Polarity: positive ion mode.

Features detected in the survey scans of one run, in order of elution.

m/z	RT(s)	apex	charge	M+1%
130.005	27	1.0e1	-	-
115.966	27	7.1e0	-	-
113.963	27	4.2e1	-	-
101.963	27	8.0e0	-	-
182.989	27	6.1e0	-	-
195.915	28	1.1e1	-	-
143.958	28	2.4e1	-	-
145.928	30	2.5e1	-	-
118.943	30	1.2e1	-	-
102.016	30	9.1e0	-	-
159.966	31	9.1e0	-	-
112.958	31	1.2e1	-	-
154.990	31	7.1e0	-	-
281.050	31	7.1e0	-	-
100.936	32	5.8e0	-	-
142.966	33	1.6e1	-	-
130.968	33	4.7e1	-	-
101.968	33	5.1e0	-	-
139.965	34	1.4e1	-	-
113.964	35	4.6e1	-	-
154.971	35	6.1e0	-	-
158.005	36	1.4e1	-	-
126.962	36	5.1e0	-	-
258.892	37	1.1e1	-	-
112.961	37	1.1e1	-	-
107.955	37	1.1e1	-	-
143.959	37	2.2e1	-	-
117.937	38	2.9e1	-	-
135.946	38	1.7e1	-	-
118.942	38	1.4e1	-	-
139.018	38	6.5e0	-	-
145.936	39	2.6e1	-	-
115.965	40	6.1e0	-	-
146.166	41	4.0e1	-	-
129.032	42	5.0e1	-	-
123.042	42	3.2e1	-	-
446.821	42	2.2e1	-	-
153.030	42	1.9e1	-	-
370.857	42	1.2e1	-	-
644.854	43	4.0e1	-	-
